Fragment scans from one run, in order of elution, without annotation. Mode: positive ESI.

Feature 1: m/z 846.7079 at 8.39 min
strong (>30%): 184.0734
medium (5-30%): 97.0645 264.2701 659.5795 661.6110 662.6205 663.6171 666.6399 684.6532 685.6609
weak (<5%): 133.0865 137.9621 138.0672 184.0408 193.0779 218.0172 221.1366 247.2480 266.2570 285.2777 313.2863 347.1837 369.1396 482.3786 547.2528 627.5355 696.4758 846.7123

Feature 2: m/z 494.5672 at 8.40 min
strong (>30%): 494.5639
medium (5-30%): 85.1055 91.0048 96.0877 107.0974 109.0980 139.1133 140.0621 143.0681 155.0127 169.0891 169.1199 175.1204 177.0486 184.0723 195.0800 207.0953 213.0997 223.1660 226.2492 255.1112 292.7969 313.3250 322.3460 324.3634 449.2464 491.4317 492.4325

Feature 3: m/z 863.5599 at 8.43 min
strong (>30%): 184.0751 603.5337 604.5376
medium (5-30%): 109.0979 121.1004 186.0840 204.0867 205.0889 207.8767 313.2719 337.0470 337.2649 366.1434 377.3187 379.3409 440.2414 601.5346 605.5435 606.5402 661.5354 661.5917 675.6255 676.6209 698.6520 768.5389 769.5531 860.4216 861.7379

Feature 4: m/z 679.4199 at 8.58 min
strong (>30%): 184.0721 679.4189
medium (5-30%): 264.2686 267.1271 296.2596 319.2572 323.2112 324.1986 351.2535 373.2760 491.2469 677.4688
weak (<5%): 185.0806 208.0605 266.2538 317.2111 322.1513 334.2506 337.2410 353.2698 360.2570 368.1589 405.3544 415.1680 450.3132 529.3024 625.9284 677.3751

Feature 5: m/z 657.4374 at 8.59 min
strong (>30%): 267.1238 323.1862 324.1876 415.1770 433.1879 471.2369 528.3064
medium (5-30%): 107.0481 134.0906 184.0728 187.9065 199.1659 219.1736 259.1712 260.1749 268.1270 271.2265 283.2737 361.2621 375.2757 379.2541 416.1717 472.2436 489.2436 520.4986 527.2996 578.5894 621.6043

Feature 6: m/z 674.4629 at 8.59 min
strong (>30%): 184.0751 267.1236 323.1858 324.1893 433.1815 489.2482 527.2974
medium (5-30%): 95.0869 144.0638 149.0579 149.1299 173.0825 205.1217 219.1721 275.9875 325.1897 349.2797 351.2668 365.1747 373.2300 377.3116 380.2015 415.1781 434.1852 471.2399 487.4608 528.3003 545.3133

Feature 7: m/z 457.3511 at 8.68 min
strong (>30%): 457.3514
medium (5-30%): 83.0588 93.0703 97.0686 123.0776 127.0029 130.0633 132.1048 144.0854 161.1282 163.0871 189.1349 192.1099 199.1662 231.9277 271.2498 274.1581 282.2812 311.1443 339.3034 349.2096 352.9677 367.2598 393.3091 432.8500 454.5022 455.5089
weak (<5%): 104.0747

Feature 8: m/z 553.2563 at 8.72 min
strong (>30%): 553.2552
medium (5-30%): 91.0523 97.1037 119.0892 121.0657 126.0949 132.0978 133.0683 133.1027 141.0992 165.1675 177.0895 184.0727 185.1293 238.0093 258.2355 263.7461 264.1304 270.2814 291.1939 300.0662 311.2843 347.9771 363.2098 368.4375 505.2098 550.6443 551.6320

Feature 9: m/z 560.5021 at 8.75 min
strong (>30%): 270.2789 560.4985
medium (5-30%): 99.0487 104.1050 109.0690 121.0635 124.0873 130.0859 161.1281 165.0526 184.0815 193.1084 211.0302 221.1193 222.1281 236.1393 237.1506 253.0867 259.2460 264.2650 307.2189 322.2299 339.3031 350.3766 379.2874 385.3507 409.3241 478.2317

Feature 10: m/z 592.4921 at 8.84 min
strong (>30%): 298.3111 592.4920
medium (5-30%): 88.0781 104.1061 124.9946 164.1625 167.1456 173.0956 174.1171 184.0737 219.1818 247.1295 264.2739 265.1389 265.2655 266.1534 284.2917 299.3148 308.1742 321.2038 322.2049 323.1833 326.3643 364.2409 383.2464 571.5490 577.5811 590.4590

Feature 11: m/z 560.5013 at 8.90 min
strong (>30%): 560.5016
medium (5-30%): 89.1034 104.1030 119.0489 128.0872 139.0642 140.0693 163.1479 259.9955 265.1783 270.2834 282.2799 290.1772 293.2199 298.3124 304.0600 319.3213 365.3269 440.4761 517.3138 555.4167 557.3671 558.4872
weak (<5%): 95.0850 124.0931 321.1818 513.4780 558.3814

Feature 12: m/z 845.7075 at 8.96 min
strong (>30%): 184.0732
medium (5-30%): 104.1091 146.9774 185.0782 282.2792 309.1278 494.5659 560.4979 561.5074 644.6357 661.6158 662.6086 666.6395 684.6462 843.7420 845.7100
weak (<5%): 171.0827 227.2022 300.2834 308.1186 444.3353 461.2068 490.4987 496.3448 538.3917 631.6313 685.6573 704.6213

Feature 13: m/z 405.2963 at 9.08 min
strong (>30%): 105.0705 124.0850 125.0946 129.1601 133.1026 149.1444 157.0961 160.0573 161.0951 161.1330 167.1147 184.0798 185.0751 205.0806 233.1641 237.0931 257.2269 261.1311 264.1496 266.2765 297.2285 301.0413 311.3858 333.0741 345.0721 345.3454 363.2664 403.3302

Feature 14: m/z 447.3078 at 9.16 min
strong (>30%): 447.3092
medium (5-30%): 77.0395 93.0664 95.0811 116.0360 118.0921 123.1194 143.0849 148.0831 153.0909 155.0162 175.1074 179.1551 187.1471 189.1758 193.1195 275.1364 282.2710 299.1717 302.2810 311.2879 325.3239 363.3349 373.7641 401.3378 406.3175 411.1238 445.3302

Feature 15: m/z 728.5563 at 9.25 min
strong (>30%): 184.0737 337.2752
medium (5-30%): 81.0670 107.0851 137.1485 146.9807 148.1241 152.1208 306.2823 308.2935 317.2465 338.2751 339.2881 340.3004 350.1049 415.3097 542.4923 542.5449 543.4887 587.5364 588.5099 589.5592 590.5506 666.4804 667.4872 725.5556 726.2971 726.5671

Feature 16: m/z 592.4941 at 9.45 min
strong (>30%): 184.0737 221.1204 298.3101 299.3116 592.4901
medium (5-30%): 87.0457 95.0869 125.0013 135.1354 177.0893 181.0250 208.1093 219.1751 230.0875 239.1053 265.2784 271.0432 293.1664 293.2006 295.2000 299.3676 316.3373 323.3333 382.2663 479.3581 536.4167 537.4455 590.5615

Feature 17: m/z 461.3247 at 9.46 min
strong (>30%): 461.3259
medium (5-30%): 84.0435 101.0569 103.0570 109.1002 117.0532 121.0679 121.1029 124.0851 124.9968 132.0407 151.0367 151.0978 161.1381 202.1733 218.1495 270.0134 315.8849 336.1978 345.3383 347.1692 351.3149 357.2752 417.3947 421.3106 447.1930 459.2682 459.3328

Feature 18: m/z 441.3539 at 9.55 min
strong (>30%): 441.3533
medium (5-30%): 95.0810 105.0685 109.1063 125.1346 135.1168 167.0427 173.0746 182.1177 184.0732 185.1427 191.1794 216.0288 227.1464 231.9545 235.2083 255.1302 298.3192 317.2534 321.2704 328.3097 344.1679 382.3787 421.4572 433.3622 438.5054 439.2440 439.5049

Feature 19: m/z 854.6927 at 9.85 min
strong (>30%): 184.0734
medium (5-30%): 86.0952 136.0777 176.9669 184.0466 186.1506 220.0800 227.2032 259.2910 261.2279 261.9449 290.1707 311.2931 423.3659 462.3518 464.3715 573.3616 592.6023 667.5123 794.5963 795.5930 796.6380 811.4799 850.6641 851.6680 851.7159 852.6512 854.6988

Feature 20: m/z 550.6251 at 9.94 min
strong (>30%): 550.6250
medium (5-30%): 99.0435 106.0608 111.0645 111.0917 125.0863 137.0365 140.0829 195.0907 196.0971 229.1170 230.1653 254.2823 255.0789 266.7366 270.2767 283.2729 298.3475 312.3153 331.3379 369.3068 422.3668 432.3232 474.4991 490.4749 492.5646 534.3179 548.6335

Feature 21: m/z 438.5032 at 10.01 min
strong (>30%): 438.5009
medium (5-30%): 98.0677 107.0788 109.1000 119.0855 127.0810 139.1366 149.0249 151.1146 152.0765 155.1462 174.1798 177.1595 181.1237 185.0966 186.2260 214.2464 229.1685 231.1347 270.3135 280.2968 317.3027 318.3375 324.2521 362.8494 363.3229 378.1804 436.3834

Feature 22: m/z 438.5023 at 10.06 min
strong (>30%): 438.5036
medium (5-30%): 93.0681 93.0854 95.0842 97.1016 100.0781 107.0854 109.0606 109.1083 121.1010 132.0793 135.0820 139.1319 141.1085 147.0445 148.0853 161.1000 177.1702 193.1330 222.1574 296.1498 335.3377 336.2338 354.3500 369.3914 377.3730 383.3587 391.3513

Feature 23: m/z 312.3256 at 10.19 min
strong (>30%): 312.3263
medium (5-30%): 95.0851 97.0980 100.0763 109.0995 124.1119 132.0614 133.1074 135.0871 135.1125 139.1394 144.1356 145.0678 149.0961 151.1004 165.9043 182.1584 188.0649 189.1186 209.0743 211.1084 213.1144 214.0995 248.1214 255.1816 267.2347 268.2658 268.2951

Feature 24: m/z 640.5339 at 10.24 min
strong (>30%): 264.2689
medium (5-30%): 95.0851 111.0775 118.0831 149.0937 166.1041 170.1947 185.1566 189.1842 191.1881 232.9734 244.1049 252.2665 252.3128 265.1609 282.2846 311.2917 313.3151 315.2886 351.3154 359.2773 388.2598 419.3957 459.3947 485.4536 595.4075 623.5148 638.4305

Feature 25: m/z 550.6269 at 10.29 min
strong (>30%): 550.6269
medium (5-30%): 89.0603 119.0879 125.0814 132.1093 151.1638 153.0761 183.1280 183.1603 228.2731 241.1539 255.2544 255.2925 264.2703 265.2819 267.2620 270.1180 270.2760 282.2798 282.3063 284.2956 286.1416 303.1941 378.3436 497.3948 532.5540 539.7508 548.8636

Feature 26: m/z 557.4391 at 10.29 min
strong (>30%): 557.4400
medium (5-30%): 94.0238 118.0835 136.0984 139.0712 151.1467 155.1044 158.2044 166.0948 171.1034 179.1099 190.0971 193.1554 235.1537 235.2513 240.2687 257.2751 283.2638 303.2945 311.2984 397.3680 447.3067 514.2846 554.5084 554.5685 554.6414 555.2294 555.5715

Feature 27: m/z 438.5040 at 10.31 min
strong (>30%): 438.5051
medium (5-30%): 79.0537 110.0658 128.0422 132.0544 132.1024 133.1004 147.0810 160.1201 195.1219 198.1463 199.1661 221.1900 225.2051 235.1324 244.2631 245.1306 252.0853 254.2930 257.2464 270.3206 272.2130 303.1215 361.3674 412.3864 436.2435 436.2726 436.8540

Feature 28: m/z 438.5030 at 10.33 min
strong (>30%): 438.5071
medium (5-30%): 91.0561 101.0712 105.0686 109.1044 111.0775 114.0893 121.0993 146.0750 146.0967 147.1196 149.1337 167.0918 184.0843 214.1139 215.2586 230.1390 242.2417 242.2850 266.2930 284.2919 290.2315 293.2485 294.1901 436.2976
weak (<5%): 132.1024 150.1416 203.1101

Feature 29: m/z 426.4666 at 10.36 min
strong (>30%): 244.2610 426.4660
medium (5-30%): 86.0950 95.0886 111.0836 113.0955 124.0872 139.1189 160.1026 177.1333 179.1044 190.1255 196.1476 220.1445 245.2625 296.1363 308.3032 315.1115 324.3265 325.1909 325.3236 330.2649 336.1685 366.3607 367.3125 424.1426 424.4137 424.4556

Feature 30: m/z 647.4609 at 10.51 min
strong (>30%): 264.2677 265.2732 282.2802 645.6317 647.4599
medium (5-30%): 107.0812 191.1551 247.1579 252.2667 253.2704 262.2520 263.0915 263.2947 265.8869 271.2195 280.2611 297.2534 299.2614 347.1740 367.2104 441.2882 442.3009 556.5187 613.4105 630.6098 633.6780 645.3489 645.4962

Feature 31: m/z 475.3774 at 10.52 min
strong (>30%): 93.0684 94.0741 101.0691 108.0812 111.0797 132.1140 139.0761 143.0376 155.0119 165.1101 171.0127 173.0960 189.1734 193.1612 206.0188 221.1519 240.1736 247.2112 256.2657 263.2432 266.2252 291.1130 333.2454 457.3096 472.4960 473.2638 473.3937 475.3792

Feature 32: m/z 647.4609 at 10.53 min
strong (>30%): 264.2700 282.2813 647.4587
medium (5-30%): 107.0895 123.1218 124.0896 183.1525 247.9462 252.2675 257.2116 262.2564 265.2686 271.2280 299.2597 347.1766 370.2489 378.2745 499.4280 507.4374 584.6213 612.6118 628.6105 644.1227 644.5364 644.6008 644.8942 645.5591 645.6256

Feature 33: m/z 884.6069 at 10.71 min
strong (>30%): 884.6032
medium (5-30%): 109.1002 127.0095 132.1046 137.1299 159.1182 179.1497 184.0726 199.1721 208.1925 227.2027 231.1411 253.1435 255.2384 277.2141 283.0128 305.9778 309.1451 437.3068 448.1687 503.1833 524.2859 581.3900 741.3909 873.6101 880.6320 880.7222 881.6031

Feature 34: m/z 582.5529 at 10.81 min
strong (>30%): 101.0692 264.2686 265.2705
medium (5-30%): 81.0715 91.0540 100.9848 136.1236 145.0602 148.1239 149.1369 166.1071 181.0942 252.2671 264.3140 266.2793 272.2189 282.2787 283.2793 298.3133 311.2910 407.3590 477.3747 507.2482 520.5865 546.5214 564.5297 579.3427 580.5857

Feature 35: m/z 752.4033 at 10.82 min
strong (>30%): 184.0721 709.3818 710.3828 711.3775
medium (5-30%): 93.0668 109.0999 180.8883 183.8761 185.0750 264.2612 337.2689 359.2610 363.2858 364.2911 388.2924 611.5391 697.5171 712.3764 713.3810 748.6129 749.5122
weak (<5%): 131.0896 186.0790 259.2870 262.9487 292.2423 709.4639 709.5142

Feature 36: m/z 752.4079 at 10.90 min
strong (>30%): 184.0733 709.3802 710.3851 711.3760 712.3815
medium (5-30%): 146.9808 185.0741 339.2871 361.2730 363.2881 387.2891 388.2934 607.5552 614.5674 709.4809 709.5136 713.3798 749.6246
weak (<5%): 87.9103 105.0706 164.0072 183.8442 186.0802 390.3067 393.2903 611.5423 613.5555 748.6136

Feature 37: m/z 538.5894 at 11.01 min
strong (>30%): 264.2689 282.2786 282.3153 494.5377 536.4857 536.5723 538.5916
medium (5-30%): 93.0719 101.0727 111.1191 127.1258 142.0000 207.1081 252.2709 253.2738 254.2842 270.2770 286.3110 293.2822 298.3105 301.2927 311.2934 405.0314 483.5269 492.5602 495.5302 520.5760 536.3295

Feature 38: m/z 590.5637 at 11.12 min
strong (>30%): 590.5664
medium (5-30%): 95.0888 109.0731 119.0943 121.0984 124.0850 137.1299 140.0550 155.0597 174.1485 200.1714 229.1265 243.1673 305.2081 313.2827 321.3239 341.2866 347.1671 351.3481 362.1798 461.4324 471.3056 489.4859 543.4428 549.3101 575.5235 587.7046 588.5079

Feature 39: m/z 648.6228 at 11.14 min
strong (>30%): 264.2689
medium (5-30%): 82.0669 95.0848 114.1293 124.0871 125.0922 233.1820 252.2639 262.2517 265.2686 265.2976 280.2647 282.2774 283.2755 295.1823 441.2895 604.5986 616.6004 628.5950 630.6054 634.6132 645.4982 646.6224
weak (<5%): 101.0686 201.1144 266.2746 579.5164 632.6209

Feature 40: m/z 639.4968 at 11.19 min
strong (>30%): 264.2699
medium (5-30%): 95.0870 104.0689 118.0879 123.0754 140.1212 189.1186 226.1699 233.1464 237.8717 250.2961 252.2716 254.2743 264.3322 265.2713 282.2765 283.2564 283.2897 284.2955 300.2630 342.3090 396.3902 398.1216 399.2687 496.4438 618.6117 619.6289 636.6425

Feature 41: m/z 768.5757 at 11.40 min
strong (>30%): 184.0725 768.5792
medium (5-30%): 86.0967 133.0793 135.1142 138.0669 144.1159 146.9768 171.1184 195.0002 233.1879 341.3030 411.3724 482.3426 485.1582 489.5464 515.4510 563.5335 597.5508 627.5323 628.5303 628.6527 629.5496 709.5087 710.5599 711.5217 725.4898 766.6458

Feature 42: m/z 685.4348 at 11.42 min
strong (>30%): 685.4324
medium (5-30%): 124.0873 141.1606 166.1346 167.0506 179.2110 184.0680 201.9642 202.1564 252.1483 260.1782 268.2329 290.2110 317.2466 319.2300 403.3657 425.3925 441.2481 483.4143 496.4375 552.3324 553.3295 617.5183 619.5190 646.5454 665.4625 682.5944 683.5704

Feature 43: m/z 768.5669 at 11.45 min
strong (>30%): 184.0736 627.5342
medium (5-30%): 101.0699 102.1250 106.9044 109.1024 119.0837 129.0746 132.1072 146.9811 177.1073 195.0028 341.3081 341.3646 347.1439 361.2772 517.4547 523.5817 563.5441 588.9550 624.4983 628.5399 629.5373 629.6503 709.5175 710.5259 711.5275 725.5182

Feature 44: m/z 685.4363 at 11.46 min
strong (>30%): 685.4372
medium (5-30%): 184.0978 325.1126 496.2638 547.4796 552.3361 589.4322 608.3851 608.9482 609.4000 617.5077 619.5179 641.0988 664.4520 665.4541 666.9731
weak (<5%): 89.0603 90.9784 121.1052 244.1607 494.3762 497.2815 553.3454 579.4943 608.4235 610.3716 683.5803 683.6184

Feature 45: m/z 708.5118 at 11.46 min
strong (>30%): 495.2682 551.3288 607.3893 608.3950 663.4556 664.4558
medium (5-30%): 99.0488 123.1151 127.1553 149.1349 165.1192 184.0754 205.1009 251.1584 251.1899 282.2712 295.2310 354.2835 393.8731 422.2541 496.2679 543.5956 547.3236 552.3332 572.5433 609.4120 665.4593 706.8143

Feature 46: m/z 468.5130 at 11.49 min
strong (>30%): 450.5016 466.5340 468.5124
medium (5-30%): 126.1307 130.1608 137.1324 141.1300 141.1678 184.0788 222.1905 225.0948 240.2657 243.0995 244.1420 244.2595 248.1369 254.2522 260.1238 264.1112 295.1934 296.3249 328.3282 334.1928 406.3657 422.3234 435.3265 440.4803 450.1449

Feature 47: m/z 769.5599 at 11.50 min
strong (>30%): 184.0733 627.5351
medium (5-30%): 105.0688 111.0942 142.1259 153.0909 160.1179 185.0789 213.1225 227.2052 265.2722 269.2287 330.2802 341.3054 342.3070 564.5460 603.5266 607.4258 625.2330 628.5411 629.5640 631.5699 632.5731 663.4475 709.5051 710.5109 711.5269 767.6072

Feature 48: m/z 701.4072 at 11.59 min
strong (>30%): 605.5475 701.4099
medium (5-30%): 103.1254 124.0826 125.0054 125.0788 147.1191 149.8441 151.1511 164.0119 184.0709 207.9941 214.1830 247.2507 264.2677 299.0574 311.2624 312.2276 337.2753 339.2837 421.3340 431.0927 523.5339 551.3271 594.5373 664.7548 687.6215 699.5040

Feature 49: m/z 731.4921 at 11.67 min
strong (>30%): 686.4396 687.4422
medium (5-30%): 184.0740 685.4373 688.4470
weak (<5%): 339.2886 340.3009 589.5543 663.4493 664.4641 686.5187 687.5250 689.4442

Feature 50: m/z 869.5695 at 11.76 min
strong (>30%): 207.1251
medium (5-30%): 96.9197 99.0765 124.0985 133.0890 149.0672 150.0599 165.1155 166.0937 182.1073 184.0762 204.0767 204.1284 205.1350 206.1298 206.9869 208.1091 209.1059 209.1340 213.1188 228.2011 291.7099 305.9834 466.3996 663.4550 664.4529 702.4016 867.5630

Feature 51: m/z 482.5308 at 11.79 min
strong (>30%): 482.5320
medium (5-30%): 227.2539 230.2517 254.2852 255.2905 258.2804 286.3121 464.5230 465.5207 480.5525
weak (<5%): 84.0874 89.0586 196.0842 201.1322 226.2496 240.2674 245.1934 256.8804 281.2406 282.3171 283.2577 289.1765 337.2018 339.2833 369.3891 399.3684 463.4217 465.8083

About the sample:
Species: Homo sapiens sputum microbiota with fermented food microbes
Mass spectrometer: maXis
Material: cystic fibrosis sputum
Treatment: co-culture with fermented food FF13
Study: CF Sputum vs. Food
